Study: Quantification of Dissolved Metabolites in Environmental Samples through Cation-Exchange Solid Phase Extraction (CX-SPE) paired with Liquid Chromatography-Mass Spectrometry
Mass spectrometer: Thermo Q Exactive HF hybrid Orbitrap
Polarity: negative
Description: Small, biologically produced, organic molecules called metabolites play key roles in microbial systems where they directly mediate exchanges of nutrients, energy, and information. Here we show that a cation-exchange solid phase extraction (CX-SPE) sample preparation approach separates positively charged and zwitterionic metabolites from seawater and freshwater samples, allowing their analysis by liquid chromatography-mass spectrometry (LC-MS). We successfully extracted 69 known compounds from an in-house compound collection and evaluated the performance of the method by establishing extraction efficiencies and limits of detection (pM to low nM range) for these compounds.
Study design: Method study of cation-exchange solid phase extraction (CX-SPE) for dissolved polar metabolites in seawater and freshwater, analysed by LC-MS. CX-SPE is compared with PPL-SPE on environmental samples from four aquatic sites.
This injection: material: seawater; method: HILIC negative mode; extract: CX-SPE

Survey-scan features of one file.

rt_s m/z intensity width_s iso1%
56 93.008 2.8e5 15 -
56 134.072 2.8e5 6 -
56 198.079 2.7e5 14 -
56 121.040 2.7e5 11 -
56 119.061 2.6e5 5 -
56 89.013 2.6e5 10 -
56 174.078 2.5e5 5 -
56 161.083 2.5e5 11 -
56 187.062 2.4e5 12 -
56 185.083 2.3e5 5 -
56 190.073 2.3e5 14 -
56 200.094 2.1e5 13 -
56 108.019 2.1e5 7 -
56 160.051 2.0e5 5 -
56 67.029 1.9e5 13 -
56 210.079 1.7e5 5 -
56 184.063 1.7e5 14 -
56 146.035 1.7e5 12 -
56 160.062 1.7e5 7 -
56 156.056 1.7e5 9 -
56 119.024 1.6e5 16 -
56 158.047 1.6e5 12 -
56 158.072 1.6e5 10 -
56 216.089 1.6e5 15 -
56 173.046 1.6e5 14 -
56 228.089 1.5e5 10 -
56 188.094 1.5e5 10 -
56 142.040 1.5e5 5 -
56 183.067 1.5e5 17 -
56 148.062 1.5e5 7 -
56 201.078 1.4e5 12 -
56 94.029 1.4e5 15 -
56 115.029 1.3e5 12 -
56 203.094 1.3e5 12 -
56 165.078 1.3e5 18 -
56 176.083 1.3e5 12 -
56 151.062 1.3e5 6 -
56 211.074 1.3e5 12 -
56 204.089 1.2e5 6 -
56 84.019 1.2e5 12 -
56 94.040 1.2e5 6 -
56 239.106 1.2e5 14 -
56 196.064 1.2e5 43 -
56 117.045 1.1e5 13 -
56 143.035 1.1e5 86 -
56 164.046 1.1e5 9 -
56 164.082 1.1e5 11 -
56 188.057 1.1e5 14 -
56 155.036 1.1e5 13 -
56 98.035 1.1e5 12 -
56 174.067 1.1e5 14 -
56 189.089 1.0e5 4 -
56 135.030 1.0e5 11 -
56 169.052 1.0e5 14 -
56 230.105 9.2e4 11 -
56 227.105 9.2e4 13 -
56 179.057 9.1e4 12 -
56 201.089 9.1e4 8 -
56 146.047 8.8e4 11 -
56 137.046 8.7e4 12 -
56 237.090 8.7e4 12 -
56 191.057 8.4e4 8 -
56 176.094 8.3e4 5 -
56 241.085 8.3e4 10 -
56 252.101 8.2e4 10 -
56 215.105 8.2e4 9 -
56 93.045 8.1e4 12 -
56 95.060 8.1e4 12 -
56 223.074 7.4e4 12 -
56 187.098 7.4e4 15 -
56 182.047 7.4e4 17 -
56 123.019 7.4e4 13 -
56 119.035 7.3e4 7 -
56 229.085 7.2e4 11 -
56 197.083 6.9e4 11 -
56 255.101 6.7e4 40 -
56 217.084 6.7e4 7 -
56 154.062 6.2e4 11 -
56 137.071 6.1e4 13 -
56 264.101 6.0e4 13 -
56 170.046 5.9e4 23 -
56 199.062 5.8e4 10 -
56 269.117 5.7e4 16 -
56 117.020 5.5e4 15 -
56 96.019 5.1e4 14 -
56 151.051 5.0e4 12 -
56 215.069 5.0e4 57 -
56 231.100 4.9e4 17 -
56 180.078 4.8e4 13 -
56 181.052 4.8e4 9 -
56 192.089 4.7e4 12 -
56 207.089 4.5e4 5 -
56 112.051 4.4e4 39 -
56 170.072 4.3e4 9 -
56 226.074 4.3e4 10 -
56 181.073 4.2e4 11 -
56 219.089 4.0e4 11 -
56 222.078 3.9e4 15 -
57 115.050 6.1e4 10 -
57 195.067 4.8e4 11 -
